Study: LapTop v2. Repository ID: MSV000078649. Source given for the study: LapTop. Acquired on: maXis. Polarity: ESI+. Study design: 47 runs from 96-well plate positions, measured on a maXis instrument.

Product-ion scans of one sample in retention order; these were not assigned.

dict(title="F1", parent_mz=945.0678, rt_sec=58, peak_mz=[183.107,194.069,352.041,401.056,449.859,466.892,484.995,549.478,559.160,571.961,632.558,650.905,655.077,666.055,727.105,760.939,771.938,784.230], intensity=[100,92,63,81,68,86,73,80,86,63,63,80,75,75,63,69,81,78])

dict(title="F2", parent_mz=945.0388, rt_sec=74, peak_mz=[199.098,224.091,303.192,308.922,446.949,484.912,542.077,554.987,639.041,660.493,683.519,697.009,700.962,704.505,714.494,769.371,826.026,833.496], intensity=[63,65,53,76,54,59,84,62,57,56,63,68,65,56,63,68,56,100])

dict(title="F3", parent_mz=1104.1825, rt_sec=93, peak_mz=[77.030,165.104,183.099,184.106,224.109,251.125,297.139,365.190,369.118,457.129,550.205,617.005,657.807,707.807,819.062,943.992,986.677,1009.949], intensity=[10,11,100,10,10,9,9,12,9,8,10,11,9,11,9,8,9,9])

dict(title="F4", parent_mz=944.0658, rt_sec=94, peak_mz=[150.058,280.127,360.969,369.111,403.849,468.492,519.556,540.181,631.034,653.545,688.493,692.140,698.947,720.177,732.127,739.804,741.476,813.835], intensity=[74,58,78,59,57,62,100,62,61,80,58,83,59,58,84,78,80,58])

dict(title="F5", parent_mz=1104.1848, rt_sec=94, peak_mz=[64.026,176.107,181.081,183.100,341.065,370.094,495.071,564.897,587.391,652.925,682.469,718.034,720.813,737.701,749.071,813.756,853.008,1080.832], intensity=[9,10,21,100,9,10,9,9,11,8,11,9,9,11,8,9,12,9])

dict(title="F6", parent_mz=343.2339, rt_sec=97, peak_mz=[74.023,105.035,155.105,157.083,163.079,181.082,182.952,183.100,184.103,223.100,224.097,225.111,226.045,227.000,282.031,289.112,316.115,341.260], intensity=[6,8,7,6,26,8,6,100,17,11,10,7,6,6,6,7,7,6])

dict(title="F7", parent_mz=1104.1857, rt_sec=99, peak_mz=[90.979,119.837,120.838,122.107,165.203,181.092,183.099,185.102,251.094,255.124,266.073,347.092,413.145,485.885,764.877,818.028,854.868,862.034], intensity=[10,10,13,11,14,22,100,10,15,10,10,12,11,12,11,12,11,12])

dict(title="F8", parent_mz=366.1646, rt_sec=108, peak_mz=[45.965,47.002,100.990,135.118,162.964,178.935,185.936,196.110,207.059,210.985,219.100,223.095,258.039,283.139,306.296,318.712,319.166,346.086], intensity=[65,71,79,74,66,71,79,69,66,95,76,71,94,84,77,68,89,100])

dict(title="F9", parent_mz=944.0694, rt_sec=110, peak_mz=[153.052,183.095,223.107,354.081,473.157,476.810,535.187,591.298,607.980,615.698,618.939,627.044,660.478,700.626,765.521,788.469,848.704,934.201], intensity=[47,56,67,50,68,58,69,65,54,65,53,58,69,58,55,100,56,50])

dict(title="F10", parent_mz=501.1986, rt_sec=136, peak_mz=[121.063,173.018,180.077,208.112,211.179,223.021,225.110,252.119,265.147,280.320,283.154,294.031,299.144,331.193,345.061,358.070,371.133,429.042], intensity=[38,35,34,39,43,34,34,38,43,38,36,42,100,63,36,37,37,35])

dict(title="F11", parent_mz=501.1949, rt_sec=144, peak_mz=[103.139,137.058,182.055,223.056,261.107,263.085,266.706,281.060,297.121,297.156,299.147,301.067,317.045,347.059,349.177,353.120,370.162,371.077], intensity=[57,100,55,58,58,55,56,64,95,57,70,73,56,58,56,78,61,60])

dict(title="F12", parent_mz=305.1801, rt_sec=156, peak_mz=[50.038,94.043,109.096,122.039,122.061,123.043,137.060,138.060,138.076,152.059,153.070,168.057,180.059,181.093,196.107,227.066,241.077,272.026], intensity=[9,26,11,37,12,20,100,14,11,18,18,9,10,10,11,9,11,10])

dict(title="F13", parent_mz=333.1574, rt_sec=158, peak_mz=[116.989,122.036,123.046,137.059,138.075,140.063,152.047,152.106,163.063,165.069,167.071,169.078,191.003,191.072,216.079,229.096,239.075,243.101], intensity=[16,24,20,52,13,16,17,14,14,19,100,14,14,20,14,15,20,21])

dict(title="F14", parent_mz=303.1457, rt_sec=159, peak_mz=[91.051,94.044,115.053,122.037,123.042,137.060,138.067,141.071,152.061,153.066,161.064,169.063,181.065,197.057,198.066,209.061,213.090,215.110], intensity=[7,16,11,75,9,100,15,9,12,31,7,10,8,22,8,9,9,7])

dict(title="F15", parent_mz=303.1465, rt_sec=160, peak_mz=[94.040,107.045,119.053,122.036,123.041,136.822,137.061,139.062,141.072,152.059,153.069,165.069,169.061,170.072,181.066,182.065,186.099,213.093], intensity=[25,9,5,60,8,5,100,7,6,16,17,8,7,5,16,7,8,7])

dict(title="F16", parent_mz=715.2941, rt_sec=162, peak_mz=[135.051,153.072,167.066,186.083,202.898,245.046,299.014,303.071,307.163,326.059,369.116,369.186,370.122,371.206,386.038,397.143,411.207,471.192], intensity=[11,9,7,13,8,8,7,9,8,8,100,13,26,10,7,7,7,8])

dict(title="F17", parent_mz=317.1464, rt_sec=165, peak_mz=[107.051,139.040,161.027,163.040,166.064,167.032,167.073,169.047,170.061,178.063,179.035,181.083,182.058,191.069,194.056,195.063,197.082,205.048], intensity=[21,41,23,38,38,32,37,19,25,34,60,23,100,23,69,20,60,21])

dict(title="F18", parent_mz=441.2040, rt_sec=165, peak_mz=[123.046,139.041,147.019,182.058,185.045,185.083,186.960,203.055,204.076,223.057,224.090,241.141,241.179,259.031,259.069,267.117,278.018,439.174], intensity=[79,54,55,48,55,100,49,74,62,50,49,75,54,54,77,54,56,62])

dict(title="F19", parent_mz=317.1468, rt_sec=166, peak_mz=[109.065,139.038,151.039,151.075,152.047,153.055,163.038,167.069,178.060,179.036,181.085,182.056,189.056,194.056,197.082,205.056,209.080,220.066], intensity=[20,37,33,27,23,54,22,23,36,37,28,100,38,37,44,20,20,19])

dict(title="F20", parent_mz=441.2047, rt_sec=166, peak_mz=[84.908,108.049,125.056,135.085,154.070,159.129,169.102,189.059,193.082,204.074,219.083,239.073,241.142,242.149,251.129,259.077,283.153,411.162], intensity=[44,44,44,43,53,46,67,82,100,56,66,67,52,44,66,63,51,47])

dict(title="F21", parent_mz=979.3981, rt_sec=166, peak_mz=[163.041,185.110,203.781,223.071,229.105,281.107,284.065,323.651,328.066,441.169,449.109,467.189,498.666,501.158,502.155,503.157,503.219,544.130], intensity=[8,7,7,7,8,8,7,7,7,14,7,8,7,100,32,11,7,8])

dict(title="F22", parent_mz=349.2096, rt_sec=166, peak_mz=[111.045,123.047,125.059,139.037,153.057,154.061,155.030,155.064,167.071,182.072,183.082,185.080,193.065,203.088,210.067,211.076,212.079,235.076], intensity=[25,33,68,62,58,46,33,49,33,31,27,100,29,39,24,60,23,27])

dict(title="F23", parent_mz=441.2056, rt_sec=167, peak_mz=[121.042,130.082,131.014,137.062,151.078,153.057,185.039,189.051,204.076,231.102,241.137,243.085,251.122,259.064,264.173,265.137,265.153,279.118], intensity=[48,41,48,65,45,47,100,61,62,43,54,50,47,59,44,62,77,76])

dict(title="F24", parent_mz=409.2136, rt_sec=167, peak_mz=[101.126,125.065,130.096,153.057,161.127,165.060,172.093,175.024,178.070,209.084,211.115,227.102,241.135,242.057,250.080,259.145,261.031,391.186], intensity=[38,37,41,35,53,37,44,41,37,100,43,42,52,38,40,36,35,75])

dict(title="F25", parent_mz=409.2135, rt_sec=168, peak_mz=[95.060,105.073,106.138,118.039,124.039,136.061,136.081,138.065,140.077,144.082,161.065,163.013,168.045,177.098,225.115,260.151,279.176,314.159], intensity=[57,64,53,55,75,100,75,55,53,59,55,60,61,53,53,61,59,54])

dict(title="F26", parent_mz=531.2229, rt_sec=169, peak_mz=[45.943,115.959,131.055,137.056,147.123,179.081,206.055,249.053,249.084,251.109,270.107,283.155,291.032,301.123,307.110,312.114,445.093,529.181], intensity=[70,67,74,62,62,77,61,61,61,100,69,68,62,64,82,71,68,97])

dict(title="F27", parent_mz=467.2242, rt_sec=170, peak_mz=[84.111,155.071,181.047,185.042,186.077,209.079,224.032,225.098,241.183,249.125,251.128,252.125,263.143,266.144,281.137,283.119,283.149,287.144], intensity=[19,19,33,25,20,26,18,20,19,20,40,29,18,25,21,25,100,25])

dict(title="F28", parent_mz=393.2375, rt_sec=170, peak_mz=[95.052,116.066,120.011,140.052,150.043,151.039,152.044,173.026,181.045,204.997,218.124,240.103,244.097,265.072,279.153,309.104,329.144,337.147], intensity=[46,48,49,44,44,100,43,43,46,45,51,46,44,47,46,47,44,49])

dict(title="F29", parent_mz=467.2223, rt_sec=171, peak_mz=[128.908,133.045,133.064,140.044,149.059,181.050,200.053,209.103,234.082,267.121,277.122,279.116,281.097,281.131,283.149,298.158,395.386,460.137], intensity=[48,52,68,46,51,68,48,61,97,49,49,57,46,100,93,46,47,52])

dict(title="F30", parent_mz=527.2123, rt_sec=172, peak_mz=[125.056,181.058,185.049,201.014,220.074,258.144,265.145,267.117,267.154,269.140,281.137,282.145,283.120,283.150,284.153,339.085,465.171,525.282], intensity=[35,72,34,37,36,35,49,39,98,59,88,39,90,93,58,35,100,49])

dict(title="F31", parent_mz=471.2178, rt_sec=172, peak_mz=[52.907,131.080,165.018,165.096,185.042,201.036,202.123,232.068,234.088,235.091,249.109,257.075,267.154,277.104,283.150,295.049,440.174,469.177], intensity=[19,20,22,19,24,22,20,19,75,35,35,23,28,23,100,18,27,25])

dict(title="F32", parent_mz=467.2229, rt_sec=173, peak_mz=[95.089,106.045,135.121,139.001,157.048,180.101,188.006,205.091,225.077,234.086,259.084,265.104,279.120,281.136,283.153,284.150,440.159,449.173], intensity=[48,38,40,38,36,38,36,38,62,100,36,36,82,59,97,37,45,36])

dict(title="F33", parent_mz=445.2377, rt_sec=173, peak_mz=[119.085,121.101,123.043,129.068,131.085,143.083,147.080,157.100,159.079,159.114,161.095,168.097,189.093,193.083,196.092,199.111,247.132,265.145], intensity=[19,18,16,20,30,27,24,16,27,30,19,16,31,27,23,23,29,100])

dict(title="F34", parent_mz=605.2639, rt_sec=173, peak_mz=[97.066,105.069,138.055,175.085,181.050,204.050,233.004,263.095,267.152,272.269,307.105,310.149,337.110,339.063,351.151,351.184,365.188,367.185], intensity=[47,65,49,49,100,51,46,52,54,50,86,46,50,46,70,51,60,53])

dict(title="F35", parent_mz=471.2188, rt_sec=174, peak_mz=[123.042,149.058,153.051,173.046,181.050,181.078,181.784,185.044,191.070,195.095,209.070,215.136,232.070,234.087,235.093,265.140,283.150,468.200], intensity=[16,18,21,14,22,15,15,38,16,15,16,14,14,100,27,24,41,17])

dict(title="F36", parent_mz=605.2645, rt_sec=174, peak_mz=[137.062,149.892,160.083,162.049,177.053,181.048,205.042,249.113,265.146,326.163,341.201,343.206,365.135,391.146,413.152,429.157,443.202,453.671], intensity=[49,57,59,53,49,100,55,51,55,66,53,62,93,84,53,52,77,50])

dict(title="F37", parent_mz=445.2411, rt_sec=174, peak_mz=[131.086,133.065,133.100,143.085,145.099,147.079,159.080,175.074,183.115,187.112,193.087,199.111,201.129,229.122,247.134,265.145,266.144,283.163], intensity=[68,27,30,32,31,57,43,53,27,52,46,39,43,35,38,100,42,38])

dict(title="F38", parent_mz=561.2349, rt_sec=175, peak_mz=[63.895,91.051,110.070,129.073,145.031,167.068,183.086,185.042,210.079,283.116,283.145,284.028,303.128,364.092,369.130,379.169,383.102,398.120], intensity=[51,61,75,60,50,62,50,62,54,59,100,54,54,51,52,50,74,58])

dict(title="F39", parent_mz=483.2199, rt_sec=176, peak_mz=[125.018,137.056,155.004,156.065,173.057,207.066,214.058,225.113,239.125,252.068,263.094,265.143,282.963,283.155,295.114,297.135,305.169,481.265], intensity=[13,25,16,13,13,13,13,13,17,13,13,19,13,21,20,13,15,100])

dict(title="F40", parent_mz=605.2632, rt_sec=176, peak_mz=[139.064,142.813,146.101,155.091,216.108,231.074,250.917,253.063,253.139,278.120,307.147,321.110,323.138,325.212,397.126,398.132,398.852,551.194], intensity=[85,65,71,74,66,68,68,75,65,65,66,100,68,65,84,75,79,76])

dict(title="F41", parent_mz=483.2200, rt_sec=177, peak_mz=[119.089,137.062,151.039,151.115,159.076,160.078,189.040,209.083,224.130,239.065,239.118,245.124,283.094,283.147,297.107,323.154,323.179,481.263], intensity=[20,19,17,18,20,18,19,30,22,22,24,20,18,23,23,20,18,100])

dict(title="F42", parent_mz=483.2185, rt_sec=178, peak_mz=[123.044,137.059,143.027,151.034,166.076,193.074,226.103,239.134,241.062,251.122,265.088,267.159,281.147,283.143,303.091,315.118,467.262,481.261], intensity=[19,39,20,26,28,21,22,27,20,31,27,41,22,27,21,23,21,100])

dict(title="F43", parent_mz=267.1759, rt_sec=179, peak_mz=[103.053,115.054,116.059,117.068,127.055,128.062,141.070,142.080,144.056,152.062,157.068,159.081,170.070,171.042,173.055,201.063,204.076,249.112], intensity=[36,100,61,38,31,49,39,27,47,41,39,32,26,50,27,26,42,42])

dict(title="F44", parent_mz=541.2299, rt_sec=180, peak_mz=[137.058,151.039,152.044,167.092,175.036,181.049,205.047,235.093,253.143,256.081,281.140,283.153,284.146,297.166,329.085,398.158,481.207,539.183], intensity=[62,39,36,41,49,96,34,29,30,32,71,64,31,32,31,30,29,100])

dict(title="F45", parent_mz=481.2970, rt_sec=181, peak_mz=[94.039,122.035,137.061,138.062,145.068,163.090,177.035,208.076,210.067,222.072,225.094,237.090,239.124,254.101,265.085,266.091,297.107,467.214], intensity=[43,66,100,39,43,34,34,30,35,31,33,48,37,31,44,43,45,32])

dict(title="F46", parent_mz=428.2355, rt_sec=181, peak_mz=[91.051,104.106,111.084,125.000,125.094,166.064,172.085,173.095,184.075,185.081,186.088,191.073,193.081,201.085,233.115,245.138,258.113,425.206], intensity=[8,13,8,26,9,11,10,16,100,12,10,9,9,13,12,24,9,13])

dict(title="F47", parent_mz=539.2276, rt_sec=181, peak_mz=[151.037,159.076,163.038,163.075,181.049,191.099,205.047,267.158,269.157,283.150,285.107,297.166,297.197,298.172,397.153,453.129,479.184,481.161], intensity=[89,29,40,65,66,37,39,35,28,100,40,59,35,32,46,33,54,30])

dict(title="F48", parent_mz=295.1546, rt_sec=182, peak_mz=[91.054,107.048,115.052,116.059,128.060,131.049,144.056,152.062,155.057,157.064,158.072,159.081,169.067,211.074,231.090,237.088,277.119,295.158], intensity=[25,83,38,27,67,22,26,37,25,57,22,23,27,100,23,24,31,22])

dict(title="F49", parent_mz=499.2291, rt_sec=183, peak_mz=[100.952,137.059,138.063,165.060,179.089,191.105,205.082,211.073,213.089,267.155,268.163,269.163,271.101,281.133,496.238,496.275,497.178,497.253], intensity=[20,100,20,26,28,21,36,21,24,78,35,21,59,21,23,28,48,25])

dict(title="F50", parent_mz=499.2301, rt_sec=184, peak_mz=[137.059,153.022,175.077,190.056,205.087,241.082,247.029,253.051,253.136,257.139,265.140,267.157,268.162,271.098,309.132,336.128,497.174,497.239], intensity=[100,64,24,25,20,24,20,24,25,25,42,84,21,32,34,38,21,33])

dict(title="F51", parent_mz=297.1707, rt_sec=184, peak_mz=[103.057,107.049,116.057,128.062,129.065,131.049,153.073,155.083,157.069,166.077,194.072,199.072,211.074,212.079,225.093,237.091,241.084,295.110], intensity=[18,29,17,19,18,20,16,17,20,18,14,16,100,20,15,27,19,14])

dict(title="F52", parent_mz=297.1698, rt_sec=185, peak_mz=[105.033,107.050,115.056,128.061,141.068,147.077,152.064,155.060,160.993,161.090,171.076,183.080,189.062,211.075,212.076,219.083,225.096,237.087], intensity=[34,25,34,22,27,15,19,18,20,15,17,15,15,100,21,15,39,34])

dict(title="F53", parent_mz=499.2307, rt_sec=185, peak_mz=[137.062,151.039,153.020,153.066,175.074,181.051,189.089,190.061,205.083,207.102,221.127,252.128,265.146,267.155,296.105,325.167,337.141,497.259], intensity=[47,48,33,53,37,35,31,44,53,52,31,41,48,100,38,44,40,45])

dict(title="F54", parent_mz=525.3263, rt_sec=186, peak_mz=[137.063,151.035,153.057,167.073,167.095,174.064,181.050,182.055,189.092,190.130,211.075,219.100,220.104,265.104,267.156,282.124,297.132,300.194], intensity=[27,32,32,29,34,25,65,27,34,23,27,100,39,27,34,30,23,21])

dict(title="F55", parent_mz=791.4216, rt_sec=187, peak_mz=[107.048,129.067,131.047,132.057,151.038,199.077,211.075,212.078,225.090,226.094,237.090,241.088,242.085,253.120,279.138,280.141,297.148,315.165], intensity=[4,5,8,4,6,10,41,11,23,8,11,13,4,5,100,20,24,5])

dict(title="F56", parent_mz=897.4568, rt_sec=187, peak_mz=[147.048,167.957,181.051,182.071,187.078,201.089,219.106,249.111,250.116,267.129,311.100,317.105,358.062,371.108,422.216,519.148,523.675,549.159], intensity=[6,5,15,6,8,6,14,100,19,8,6,6,6,7,8,8,6,6])

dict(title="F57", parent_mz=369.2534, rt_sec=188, peak_mz=[74.922,97.095,123.045,133.100,139.045,151.039,156.128,163.073,181.050,185.053,185.102,216.875,247.120,253.013,349.199,351.212,367.177,367.208], intensity=[39,28,37,30,36,46,29,30,33,38,35,29,30,29,51,82,38,100])

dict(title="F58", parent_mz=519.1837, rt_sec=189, peak_mz=[140.015,151.041,157.063,158.073,159.078,160.040,174.068,181.052,189.092,219.103,219.147,237.097,253.076,265.102,267.155,269.118,312.079,315.165], intensity=[16,15,23,20,34,14,21,24,72,100,15,15,15,15,29,14,27,18])

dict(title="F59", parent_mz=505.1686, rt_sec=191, peak_mz=[133.066,139.037,177.159,181.048,190.070,211.086,238.009,239.099,265.140,267.115,267.154,281.136,288.935,291.204,293.135,302.116,316.082,401.832], intensity=[50,46,74,80,50,47,58,51,49,56,100,61,50,50,66,51,47,54])

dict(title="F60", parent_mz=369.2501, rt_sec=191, peak_mz=[105.030,120.058,136.051,148.050,149.057,150.064,162.067,171.113,175.073,191.055,218.128,219.130,236.140,237.146,349.197,351.215,367.169,367.207], intensity=[13,19,26,100,19,15,15,16,15,13,95,37,68,16,22,43,15,44])

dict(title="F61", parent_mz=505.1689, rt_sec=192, peak_mz=[114.103,121.100,137.095,162.028,163.147,181.050,182.057,186.118,199.056,201.087,207.064,209.161,265.101,265.139,267.156,279.083,327.119,364.142], intensity=[25,56,41,34,28,61,43,25,25,29,39,26,39,100,58,34,25,30])

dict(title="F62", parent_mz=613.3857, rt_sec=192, peak_mz=[125.063,151.049,152.040,163.045,181.051,220.064,225.053,267.156,268.164,297.134,351.129,351.180,352.135,353.167,353.193,367.227,370.236,373.133], intensity=[36,41,31,31,45,32,31,100,40,38,62,31,35,45,63,31,38,33])

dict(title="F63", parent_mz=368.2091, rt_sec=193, peak_mz=[105.036,107.035,120.052,121.061,121.098,136.058,141.067,148.051,149.056,162.087,173.101,181.079,193.114,218.127,236.013,236.140,349.202,351.214], intensity=[22,19,29,20,21,20,20,100,29,19,21,20,19,75,20,63,25,19])

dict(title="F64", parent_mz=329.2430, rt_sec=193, peak_mz=[103.061,122.036,128.063,129.072,153.067,155.081,165.070,175.042,175.119,178.074,195.077,197.058,209.061,211.074,219.084,237.092,238.095,241.088], intensity=[33,41,40,43,38,42,100,57,34,42,38,52,37,41,51,83,57,37])

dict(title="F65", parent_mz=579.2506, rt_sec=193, peak_mz=[127.058,145.065,151.040,167.071,168.074,173.058,181.051,182.058,205.088,233.078,235.099,263.070,267.159,283.158,335.157,387.141,417.150,577.206], intensity=[9,12,11,100,15,36,34,11,11,10,17,10,28,11,21,33,16,11])

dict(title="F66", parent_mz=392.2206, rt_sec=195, peak_mz=[85.121,112.997,137.062,149.020,152.042,160.061,161.061,172.062,173.068,177.091,186.078,188.059,189.065,193.094,200.086,242.140,260.150,261.153], intensity=[4,4,6,5,5,18,5,25,8,17,7,10,12,6,5,5,100,23])

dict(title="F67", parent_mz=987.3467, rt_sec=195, peak_mz=[91.053,125.101,173.091,181.049,230.184,301.139,312.177,315.192,336.205,343.099,344.090,351.116,362.206,473.186,505.131,506.133,506.214,507.137], intensity=[3,3,5,16,4,5,4,3,3,3,4,4,4,4,100,33,4,9])

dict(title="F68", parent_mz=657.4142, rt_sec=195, peak_mz=[137.060,137.079,138.062,142.053,151.040,159.121,165.093,173.096,179.070,181.050,184.078,235.082,267.156,295.134,302.172,342.767,369.221,655.244], intensity=[46,46,42,29,46,29,42,36,29,100,40,33,54,31,31,30,60,37])

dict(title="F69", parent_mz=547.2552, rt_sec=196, peak_mz=[78.969,121.103,167.070,171.033,185.011,190.092,217.059,227.065,251.053,267.158,268.153,273.081,293.146,301.101,363.020,380.161,385.148,401.124], intensity=[29,45,69,32,28,33,46,29,27,100,34,27,37,38,32,28,30,37])

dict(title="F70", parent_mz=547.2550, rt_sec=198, peak_mz=[93.074,98.972,118.020,135.040,151.040,152.045,181.047,205.044,211.065,252.079,267.156,273.093,283.094,303.118,305.140,353.094,386.100,414.233], intensity=[20,26,19,25,28,18,26,26,18,20,100,27,19,24,32,27,28,18])

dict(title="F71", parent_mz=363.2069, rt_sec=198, peak_mz=[94.040,103.055,115.055,119.050,122.035,123.042,131.048,133.063,137.060,138.064,143.086,145.061,151.078,153.073,163.074,175.075,188.086,189.092], intensity=[13,15,5,7,36,6,13,6,100,13,7,11,12,5,11,8,6,7])

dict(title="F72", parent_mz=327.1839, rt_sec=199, peak_mz=[103.055,107.047,122.035,123.011,131.051,137.060,138.062,144.054,161.048,163.076,165.072,169.065,175.080,189.096,202.078,215.085,219.081,220.086], intensity=[40,20,85,17,31,100,19,22,16,20,20,24,26,26,22,18,19,32])

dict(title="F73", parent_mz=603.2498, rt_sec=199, peak_mz=[151.037,165.047,167.792,181.050,185.042,197.083,209.083,260.099,267.151,277.141,291.117,331.115,339.108,425.121,426.125,440.145,441.152,573.190], intensity=[40,39,42,73,37,38,35,53,59,38,33,37,42,36,35,100,66,33])

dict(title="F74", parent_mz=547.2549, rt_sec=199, peak_mz=[137.062,151.037,151.073,167.076,181.021,249.053,267.156,275.085,283.153,285.129,291.120,305.128,307.150,381.193,400.180,497.117,529.282,545.219], intensity=[43,32,46,36,28,29,63,29,37,100,28,33,31,29,28,28,32,50])
